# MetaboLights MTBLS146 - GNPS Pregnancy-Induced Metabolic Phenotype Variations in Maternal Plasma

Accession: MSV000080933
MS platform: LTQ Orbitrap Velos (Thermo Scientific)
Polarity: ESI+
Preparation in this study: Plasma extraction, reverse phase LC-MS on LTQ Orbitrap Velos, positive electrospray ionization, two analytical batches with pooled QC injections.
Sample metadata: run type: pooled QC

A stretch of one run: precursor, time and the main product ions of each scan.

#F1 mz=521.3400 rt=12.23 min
major (over 50%):
503.005
moderate (10 to 50%):
502.311
minor (up to 10%):
258.289 / 443.394 / 504.262

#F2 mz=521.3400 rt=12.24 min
major (over 50%):
502.653 / 503.549
minor (up to 10%):
504.340

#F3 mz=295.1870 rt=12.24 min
major (over 50%):
232.835
moderate (10 to 50%):
183.019 / 263.293 / 265.127 / 277.340
minor (up to 10%):
222.937 / 233.933 / 238.225 / 249.143 / 251.050 / 252.176 / 254.261 / 264.133 / 266.186 / 267.224 / 279.271 / 280.206 / 281.232

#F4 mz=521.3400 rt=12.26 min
major (over 50%):
503.533
minor (up to 10%):
258.306 / 461.427 / 504.325

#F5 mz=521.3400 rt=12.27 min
major (over 50%):
502.668 / 503.574
minor (up to 10%):
185.192 / 461.410

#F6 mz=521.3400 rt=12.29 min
major (over 50%):
502.665 / 503.586
minor (up to 10%):
185.154 / 461.380

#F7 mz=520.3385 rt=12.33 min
major (over 50%):
502.502
moderate (10 to 50%):
184.071 / 460.303
minor (up to 10%):
461.312

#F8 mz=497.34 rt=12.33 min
major (over 50%):
479.551
minor (up to 10%):
258.290 / 419.459 / 480.288

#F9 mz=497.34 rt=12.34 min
major (over 50%):
478.682 / 479.581
minor (up to 10%):
185.208

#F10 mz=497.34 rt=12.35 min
major (over 50%):
478.654
moderate (10 to 50%):
479.425
minor (up to 10%):
185.104

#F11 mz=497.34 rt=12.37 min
major (over 50%):
184.119 / 479.406
minor (up to 10%):
185.085

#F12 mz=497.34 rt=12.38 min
major (over 50%):
184.102 / 478.420 / 479.382
minor (up to 10%):
185.092

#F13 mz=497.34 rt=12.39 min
major (over 50%):
184.092 / 479.418
minor (up to 10%):
185.056

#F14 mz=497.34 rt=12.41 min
major (over 50%):
478.562
moderate (10 to 50%):
184.058 / 479.386
minor (up to 10%):
185.058

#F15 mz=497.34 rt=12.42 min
major (over 50%):
478.662
moderate (10 to 50%):
184.107 / 479.390
minor (up to 10%):
185.090

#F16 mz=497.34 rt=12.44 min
major (over 50%):
184.051 / 478.390 / 479.338
minor (up to 10%):
185.090 / 479.975

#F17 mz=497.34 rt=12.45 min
major (over 50%):
184.113 / 479.430
minor (up to 10%):
185.094

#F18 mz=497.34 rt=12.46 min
major (over 50%):
184.100 / 478.442 / 479.384
minor (up to 10%):
185.072 / 480.053

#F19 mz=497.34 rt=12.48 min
major (over 50%):
184.047 / 478.372 / 479.319
minor (up to 10%):
185.020 / 479.953

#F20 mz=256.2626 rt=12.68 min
major (over 50%):
102.114
moderate (10 to 50%):
100.135 / 116.152 / 158.176 / 172.197 / 186.184 / 200.208
minor (up to 10%):
74.077 / 93.124 / 107.147 / 114.109 / 125.150 / 135.165 / 139.153 / 149.169 / 214.262 / 226.169 / 241.267

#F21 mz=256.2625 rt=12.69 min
major (over 50%):
88.121 / 102.137
moderate (10 to 50%):
116.136 / 130.163 / 144.154 / 158.179 / 172.182 / 186.191 / 200.239
minor (up to 10%):
83.111 / 93.102 / 107.109 / 111.120 / 114.149 / 163.153 / 214.235 / 226.155 / 228.261

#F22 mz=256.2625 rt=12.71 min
major (over 50%):
88.084 / 102.103
moderate (10 to 50%):
116.116 / 130.128 / 144.126 / 158.146 / 172.177 / 186.172 / 200.167
minor (up to 10%):
85.116 / 95.122 / 100.101 / 107.093 / 114.101 / 135.105 / 149.081 / 228.240 / 238.302

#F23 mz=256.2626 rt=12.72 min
major (over 50%):
88.107 / 102.115
moderate (10 to 50%):
116.135 / 130.123 / 144.159 / 158.154 / 172.147 / 186.194 / 200.208
minor (up to 10%):
81.113 / 83.118 / 95.125 / 97.129 / 100.079 / 107.148 / 114.108 / 121.066 / 135.130

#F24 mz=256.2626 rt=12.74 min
major (over 50%):
102.139
moderate (10 to 50%):
116.138 / 144.177 / 158.193 / 172.205 / 186.229 / 200.191
minor (up to 10%):
74.083 / 83.117 / 93.110 / 114.135 / 149.189 / 214.235 / 226.183

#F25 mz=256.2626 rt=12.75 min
major (over 50%):
88.102 / 102.116
moderate (10 to 50%):
100.132 / 116.134 / 130.147 / 144.146 / 158.153 / 172.206 / 186.199 / 200.207
minor (up to 10%):
74.071 / 83.086 / 95.113 / 97.109 / 111.120 / 114.155 / 135.109 / 228.255

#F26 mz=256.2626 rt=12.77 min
major (over 50%):
88.125 / 102.123
moderate (10 to 50%):
116.110 / 144.172 / 172.204 / 186.144 / 200.162
minor (up to 10%):
74.087 / 83.108 / 86.117 / 93.125 / 95.113 / 107.087 / 111.098 / 121.149 / 135.170 / 163.212 / 226.161

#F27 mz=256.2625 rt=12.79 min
major (over 50%):
88.106 / 102.116
moderate (10 to 50%):
97.124 / 116.141 / 130.140 / 144.143 / 172.194 / 186.165 / 200.191 / 214.272
minor (up to 10%):
81.115 / 85.076 / 93.096 / 100.124 / 107.092 / 109.135 / 135.139 / 226.193

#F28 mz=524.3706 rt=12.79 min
major (over 50%):
506.385 / 507.071
minor (up to 10%):
185.124 / 447.406

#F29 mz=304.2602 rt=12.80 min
major (over 50%):
132.163 / 133.163 / 202.143 / 203.211 / 204.153 / 229.125 / 247.294 / 259.226 / 272.212 / 273.261 / 286.336 / 302.337
moderate (10 to 50%):
134.107 / 184.228 / 201.083 / 216.218 / 218.208 / 298.214

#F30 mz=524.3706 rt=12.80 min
major (over 50%):
506.495 / 507.177
minor (up to 10%):
185.138

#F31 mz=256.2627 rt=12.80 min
major (over 50%):
88.099 / 102.118
moderate (10 to 50%):
116.070 / 130.145 / 144.113 / 158.192 / 172.210 / 186.155 / 200.256
minor (up to 10%):
83.103 / 93.104 / 97.108 / 100.088 / 111.134 / 135.173 / 214.229 / 225.217 / 226.114

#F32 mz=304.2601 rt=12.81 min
major (over 50%):
204.071 / 228.929 / 247.249 / 258.253 / 260.319 / 261.310 / 272.100 / 300.329
moderate (10 to 50%):
132.145 / 184.127 / 201.233 / 203.134 / 230.104 / 244.128 / 245.083 / 248.266 / 273.145 / 301.283

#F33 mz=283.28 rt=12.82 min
major (over 50%):
248.300 / 266.313
moderate (10 to 50%):
247.282 / 265.320
minor (up to 10%):
95.113 / 97.124 / 109.138 / 114.114 / 135.169 / 149.143 / 150.143 / 163.150 / 164.187 / 170.161 / 178.170 / 184.172 / 191.157 / 192.157

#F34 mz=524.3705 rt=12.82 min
major (over 50%):
506.312 / 506.925

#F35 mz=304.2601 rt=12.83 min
major (over 50%):
228.945 / 259.315
moderate (10 to 50%):
132.154 / 133.102 / 163.183 / 184.207 / 190.226 / 202.136 / 203.256 / 230.247 / 242.877 / 247.280 / 272.269 / 273.132 / 274.142 / 288.293 / 300.346 / 302.225

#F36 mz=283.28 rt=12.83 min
major (over 50%):
248.283 / 266.318
moderate (10 to 50%):
247.309
minor (up to 10%):
95.131 / 97.136 / 109.146 / 114.130 / 135.171 / 136.150 / 142.157 / 149.120 / 150.164 / 163.170 / 164.172 / 178.176 / 184.196 / 192.181 / 266.947

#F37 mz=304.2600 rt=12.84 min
major (over 50%):
202.200 / 203.122 / 228.900 / 247.246 / 272.326
moderate (10 to 50%):
132.155 / 133.090 / 184.229 / 201.217 / 204.232 / 255.144 / 258.733 / 260.269 / 273.256 / 273.970 / 276.186 / 286.312 / 300.327

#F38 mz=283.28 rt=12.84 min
major (over 50%):
266.323
moderate (10 to 50%):
247.304
minor (up to 10%):
95.132 / 97.130 / 111.132 / 128.158 / 135.152 / 136.150 / 149.186 / 150.171 / 163.163 / 164.185 / 178.162 / 185.217 / 192.178 / 199.221 / 227.239 / 266.993

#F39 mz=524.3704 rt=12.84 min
major (over 50%):
506.389 / 507.013

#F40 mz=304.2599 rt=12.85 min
major (over 50%):
202.231 / 203.246 / 228.889 / 247.091
moderate (10 to 50%):
132.159 / 133.088 / 134.108 / 135.094 / 205.180 / 231.130 / 232.141 / 259.258 / 261.324 / 262.242 / 272.126 / 273.264 / 300.675 / 302.334

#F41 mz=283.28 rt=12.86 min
major (over 50%):
248.301 / 266.320
minor (up to 10%):
95.129 / 97.136 / 128.173 / 136.130 / 142.164 / 149.185 / 150.157 / 163.162 / 164.188 / 177.197 / 178.186 / 192.224 / 199.209 / 213.232 / 227.279 / 267.089

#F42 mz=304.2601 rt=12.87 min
major (over 50%):
203.136 / 233.153 / 247.184 / 248.208 / 259.199 / 261.137 / 301.337
moderate (10 to 50%):
165.215 / 201.179 / 201.997 / 229.092 / 231.259 / 257.258 / 275.156 / 286.319 / 290.039 / 299.282 / 300.285

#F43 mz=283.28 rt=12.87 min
major (over 50%):
248.306 / 266.334
moderate (10 to 50%):
247.306 / 267.031
minor (up to 10%):
109.124 / 128.134 / 135.159 / 142.164 / 149.181 / 150.159 / 163.185 / 164.160 / 177.224 / 178.186 / 184.184 / 192.170 / 213.235 / 227.253

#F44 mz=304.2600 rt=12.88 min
major (over 50%):
203.145 / 207.146 / 229.081 / 233.117 / 247.244 / 248.186 / 259.256 / 286.867
moderate (10 to 50%):
132.113 / 134.164 / 161.107 / 177.186 / 179.129 / 202.156 / 253.307 / 258.313 / 261.161 / 299.356

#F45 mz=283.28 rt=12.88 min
major (over 50%):
248.265 / 266.279
moderate (10 to 50%):
247.263 / 265.274 / 266.954
minor (up to 10%):
95.105 / 97.115 / 114.081 / 121.123 / 135.136 / 136.124 / 137.162 / 149.133 / 150.120 / 164.186 / 170.167 / 177.163 / 192.146

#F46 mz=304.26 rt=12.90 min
major (over 50%):
159.205 / 202.226 / 219.206 / 247.197 / 258.219 / 259.268 / 260.304 / 261.230 / 275.311
moderate (10 to 50%):
203.172 / 232.185 / 242.808 / 248.251 / 249.177 / 271.976 / 273.268 / 300.324 / 302.361

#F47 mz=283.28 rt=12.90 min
major (over 50%):
248.299 / 266.275
moderate (10 to 50%):
247.296
minor (up to 10%):
95.128 / 109.136 / 128.141 / 136.140 / 142.156 / 149.150 / 150.148 / 156.145 / 163.188 / 164.202 / 178.183 / 185.179 / 192.152 / 199.172 / 266.950

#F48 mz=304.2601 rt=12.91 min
major (over 50%):
133.139 / 203.169 / 205.114 / 215.258 / 229.023 / 247.211 / 248.289 / 258.215 / 261.211 / 275.090 / 301.295 / 304.256
moderate (10 to 50%):
175.184 / 202.213 / 231.262 / 233.221 / 262.273 / 273.159

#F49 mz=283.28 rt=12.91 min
major (over 50%):
135.138 / 149.153 / 150.157 / 163.184 / 164.157 / 178.213 / 192.188 / 267.130
moderate (10 to 50%):
114.115 / 136.141 / 170.141 / 171.206 / 177.151 / 185.179 / 199.180 / 213.212 / 224.250 / 227.256

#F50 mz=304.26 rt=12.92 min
major (over 50%):
247.242 / 259.216 / 261.237 / 304.263
moderate (10 to 50%):
175.185 / 201.225 / 202.113 / 207.171 / 219.193 / 229.086 / 233.241 / 246.235 / 248.226 / 258.221 / 260.292 / 262.151 / 272.238 / 301.286

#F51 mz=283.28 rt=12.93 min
major (over 50%):
248.276 / 266.295
moderate (10 to 50%):
247.284 / 265.320
minor (up to 10%):
95.124 / 97.133 / 109.133 / 111.150 / 128.134 / 135.142 / 149.135 / 150.129 / 163.162 / 164.166 / 178.188 / 213.188 / 227.225 / 267.078

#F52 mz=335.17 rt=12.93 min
major (over 50%):
237.133 / 331.278
moderate (10 to 50%):
169.073 / 223.111 / 225.128 / 251.166 / 283.240 / 285.267 / 329.240
minor (up to 10%):
238.118 / 239.139 / 265.192 / 275.180 / 278.225 / 279.189 / 281.206 / 330.276 / 332.296

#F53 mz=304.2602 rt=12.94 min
major (over 50%):
193.115 / 202.150 / 203.197 / 229.061 / 233.212 / 247.286 / 259.263 / 261.238 / 273.296
moderate (10 to 50%):
191.195 / 201.146 / 205.108 / 219.239 / 231.242 / 248.242 / 275.339 / 286.306 / 301.297

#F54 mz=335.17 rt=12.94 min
major (over 50%):
237.129 / 331.272
moderate (10 to 50%):
169.044 / 223.107 / 225.120 / 251.177 / 283.224 / 285.225 / 329.266
minor (up to 10%):
183.081 / 235.188 / 238.102 / 239.164 / 265.202 / 275.170 / 279.188 / 281.208 / 332.257

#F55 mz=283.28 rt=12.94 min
major (over 50%):
248.312 / 266.332
moderate (10 to 50%):
265.319 / 267.018
minor (up to 10%):
95.116 / 111.149 / 128.148 / 136.141 / 142.173 / 149.151 / 150.170 / 163.195 / 164.180 / 178.207 / 192.237 / 199.208 / 213.233 / 227.254

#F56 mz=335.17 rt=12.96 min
major (over 50%):
237.114 / 331.254
moderate (10 to 50%):
169.008 / 223.105 / 225.119 / 283.211 / 285.244 / 329.264
minor (up to 10%):
238.119 / 239.133 / 251.164 / 265.172 / 275.175 / 278.186 / 279.219 / 281.205 / 330.317 / 332.235

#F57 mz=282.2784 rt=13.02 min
major (over 50%):
247.286 / 265.305
moderate (10 to 50%):
266.008
minor (up to 10%):
95.131 / 125.081 / 135.108 / 137.150 / 149.139 / 151.169 / 163.154 / 165.162 / 177.170 / 184.160 / 191.168 / 198.195 / 212.236 / 226.231 / 267.069

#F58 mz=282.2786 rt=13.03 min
major (over 50%):
247.294 / 265.306
moderate (10 to 50%):
266.091
minor (up to 10%):
97.109 / 111.153 / 135.128 / 137.174 / 149.116 / 151.155 / 163.139 / 170.156 / 177.149 / 184.161 / 191.181 / 198.187 / 212.204 / 226.274 / 267.073

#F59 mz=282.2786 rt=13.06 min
major (over 50%):
247.295 / 265.333
moderate (10 to 50%):
266.140
minor (up to 10%):
95.113 / 109.143 / 111.145 / 128.168 / 135.158 / 137.171 / 149.082 / 151.177 / 163.174 / 177.189 / 191.161 / 198.170 / 212.250 / 226.245 / 267.077

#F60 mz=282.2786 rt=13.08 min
major (over 50%):
265.317
moderate (10 to 50%):
266.105
minor (up to 10%):
128.149 / 135.166 / 137.162 / 149.128 / 151.186 / 163.179 / 165.205 / 167.216 / 170.182 / 177.213 / 184.215 / 191.221 / 198.189 / 226.254 / 240.260 / 267.107

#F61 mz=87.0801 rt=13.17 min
major (over 50%):
55.023
moderate (10 to 50%):
57.114 / 69.071

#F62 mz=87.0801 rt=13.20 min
major (over 50%):
55.049
moderate (10 to 50%):
57.137 / 69.039

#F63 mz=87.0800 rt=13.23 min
major (over 50%):
55.069
moderate (10 to 50%):
57.095 / 69.169

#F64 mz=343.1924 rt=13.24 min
major (over 50%):
311.299
moderate (10 to 50%):
240.237 / 255.280 / 283.236 / 297.362 / 298.249 / 325.249
minor (up to 10%):
231.242 / 269.261 / 284.343 / 287.256 / 299.341 / 300.244 / 301.323 / 312.245 / 315.254 / 326.318 / 327.308

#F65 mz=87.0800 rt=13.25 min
major (over 50%):
55.037
moderate (10 to 50%):
57.107 / 69.106
minor (up to 10%):
59.131

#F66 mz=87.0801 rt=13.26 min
major (over 50%):
55.009
moderate (10 to 50%):
69.079

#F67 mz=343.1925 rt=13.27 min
major (over 50%):
311.302
moderate (10 to 50%):
241.188 / 269.295 / 283.287 / 287.262 / 297.343 / 298.306 / 300.339 / 325.288
minor (up to 10%):
213.247 / 226.150 / 254.256 / 255.164 / 285.243 / 315.340 / 327.188 / 328.220 / 329.311

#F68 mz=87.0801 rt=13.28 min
major (over 50%):
55.044
moderate (10 to 50%):
57.036 / 69.076
minor (up to 10%):
59.062

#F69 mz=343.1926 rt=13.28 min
major (over 50%):
311.267
moderate (10 to 50%):
240.210 / 325.329
minor (up to 10%):
213.154 / 227.115 / 241.122 / 245.255 / 255.140 / 269.206 / 283.314 / 287.252 / 297.254 / 298.229 / 299.244 / 300.294 / 312.266 / 315.273 / 329.307

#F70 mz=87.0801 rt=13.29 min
major (over 50%):
55.025
moderate (10 to 50%):
57.058 / 69.098

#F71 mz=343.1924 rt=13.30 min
major (over 50%):
311.275
moderate (10 to 50%):
240.287 / 255.166 / 269.257 / 325.293
minor (up to 10%):
213.153 / 227.058 / 241.133 / 254.217 / 268.260 / 283.303 / 287.234 / 297.318 / 300.342 / 313.282 / 315.180 / 326.231 / 327.213

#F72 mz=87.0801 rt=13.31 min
major (over 50%):
55.028
moderate (10 to 50%):
57.052 / 69.120

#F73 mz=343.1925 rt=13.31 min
major (over 50%):
311.268
moderate (10 to 50%):
240.248 / 300.284 / 325.274
minor (up to 10%):
231.258 / 241.222 / 254.143 / 255.129 / 269.230 / 279.312 / 283.251 / 287.257 / 297.321 / 298.318 / 301.293 / 315.226 / 326.297 / 327.275

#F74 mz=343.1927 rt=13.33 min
major (over 50%):
311.259
moderate (10 to 50%):
240.248 / 283.330 / 325.312
minor (up to 10%):
131.159 / 215.218 / 227.046 / 241.106 / 243.247 / 254.215 / 255.219 / 269.283 / 279.286 / 287.205 / 297.219 / 299.304 / 300.250 / 315.164
